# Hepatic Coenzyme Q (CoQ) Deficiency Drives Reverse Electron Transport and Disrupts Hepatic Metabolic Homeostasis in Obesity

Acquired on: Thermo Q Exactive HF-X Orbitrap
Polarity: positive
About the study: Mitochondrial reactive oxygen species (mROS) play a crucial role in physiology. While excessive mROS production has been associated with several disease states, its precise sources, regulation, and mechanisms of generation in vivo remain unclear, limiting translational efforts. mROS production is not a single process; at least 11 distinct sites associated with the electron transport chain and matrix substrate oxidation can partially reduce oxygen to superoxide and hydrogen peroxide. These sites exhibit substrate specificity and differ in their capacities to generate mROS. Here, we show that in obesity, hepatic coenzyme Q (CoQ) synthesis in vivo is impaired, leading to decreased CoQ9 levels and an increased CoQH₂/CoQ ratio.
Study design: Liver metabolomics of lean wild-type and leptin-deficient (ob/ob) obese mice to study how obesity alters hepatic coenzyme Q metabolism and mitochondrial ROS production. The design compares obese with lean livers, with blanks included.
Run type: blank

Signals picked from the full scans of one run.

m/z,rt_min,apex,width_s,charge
226.180,9.51,1.5e4,81,-
273.167,9.51,1.3e4,54,-
293.209,9.51,1.3e4,21,-
222.080,9.51,1.2e4,26,-
170.118,9.54,1.7e4,78,-
209.102,9.54,1.1e4,12,-
251.056,9.56,2.9e4,135,-
399.347,9.56,1.7e4,227,-
316.083,9.56,1.5e4,119,-
344.114,9.56,1.4e4,59,-
242.106,9.56,1.2e4,43,-
424.864,9.56,1.1e4,18,-
181.974,9.56,1.1e4,23,-
148.112,9.58,1.2e4,34,-
224.128,9.58,1.1e4,41,-
72.045,9.58,1.1e4,22,-
202.108,9.58,1.1e4,11,-
426.883,9.58,1.1e4,11,-
153.139,9.58,9.3e3,8,-
90.056,9.60,1.5e4,52,-
159.008,9.60,1.3e4,53,-
296.957,9.60,1.3e4,15,-
464.883,9.60,1.1e4,11,-
258.180,9.60,1.0e4,10,-
143.082,9.63,1.2e4,20,-
131.163,9.63,1.2e4,15,-
240.918,9.63,1.0e4,19,-
250.178,9.63,1.0e4,27,-
115.955,9.63,1.0e4,19,-
210.110,9.63,1.0e4,23,-
245.046,9.65,1.5e4,28,-
302.104,9.65,1.4e4,34,-
402.922,9.65,1.1e4,11,-
116.097,9.65,8.1e3,15,-
501.199,9.67,1.4e4,47,-
170.097,9.67,1.4e4,92,-
161.024,9.67,1.3e4,50,-
316.212,9.67,1.3e4,39,-
186.058,9.67,1.2e4,22,-
95.086,9.67,1.1e4,8,-
